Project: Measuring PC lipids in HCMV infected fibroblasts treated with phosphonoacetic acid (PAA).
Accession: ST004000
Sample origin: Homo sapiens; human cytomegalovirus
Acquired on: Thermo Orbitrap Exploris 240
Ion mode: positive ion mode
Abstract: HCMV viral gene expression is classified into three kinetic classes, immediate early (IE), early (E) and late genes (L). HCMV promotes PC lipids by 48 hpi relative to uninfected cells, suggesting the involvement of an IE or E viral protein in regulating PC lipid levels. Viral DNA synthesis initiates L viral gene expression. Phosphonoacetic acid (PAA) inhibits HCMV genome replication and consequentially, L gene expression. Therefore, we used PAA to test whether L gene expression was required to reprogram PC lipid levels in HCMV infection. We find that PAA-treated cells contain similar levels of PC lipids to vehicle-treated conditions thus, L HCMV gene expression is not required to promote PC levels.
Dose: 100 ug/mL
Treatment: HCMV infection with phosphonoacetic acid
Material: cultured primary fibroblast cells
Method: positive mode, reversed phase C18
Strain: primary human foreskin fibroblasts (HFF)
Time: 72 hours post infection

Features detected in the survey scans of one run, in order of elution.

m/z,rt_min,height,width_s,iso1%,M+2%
748.6967,11.70,1.5e5,9,-,-
640.2977,11.70,1.5e5,41,-,-
734.6803,11.70,9.5e4,10,-,-
467.3826,11.70,9.3e4,23,-,-
530.4204,11.70,8.5e4,31,-,-
497.3816,11.70,6.9e4,8,-,-
558.4518,11.70,6.7e4,7,-,-
619.5421,11.71,5.9e5,5,45,-
872.7700,11.71,5.8e5,17,65,-
1216.0939,11.71,2.4e5,4,-,-
596.6085,11.71,1.2e5,24,-,-
624.8471,11.71,1.1e5,22,-,-
778.5543,11.71,1.1e5,19,-,-
678.6188,11.71,1.1e5,5,-,-
817.6687,11.71,8.7e4,4,-,-
800.5945,11.71,7.5e4,8,-,-
784.6964,11.73,7.8e5,5,62,19
741.6292,11.73,3.6e5,6,-,-
735.5482,11.73,3.0e5,4,-,-
656.6336,11.73,2.2e5,5,-,-
720.6653,11.73,1.4e5,9,-,-
698.6806,11.73,1.1e5,5,-,-
906.2593,11.73,9.9e4,62,-,-
488.8723,11.73,9.6e4,28,-,-
312.3260,11.73,9.0e4,88,-,-
592.4571,11.73,7.7e4,32,-,-
431.9167,11.73,7.0e4,7,-,-
820.5211,11.74,2.4e5,14,-,-
379.9162,11.74,1.1e5,50,-,-
590.4775,11.74,9.7e4,14,-,-
778.5895,11.74,9.6e4,66,-,-
304.2286,11.76,7.5e4,10,-,-
827.7098,11.78,6.8e5,7,72,27
843.6834,11.78,3.1e5,8,63,-
277.1797,11.78,1.4e5,29,-,-
877.7253,11.78,1.3e5,13,-,-
1573.4283,11.79,3.4e5,5,100,-
896.7696,11.79,2.5e5,6,71,-
860.7699,11.79,2.2e5,13,74,-
981.8669,11.79,1.3e5,4,-,-
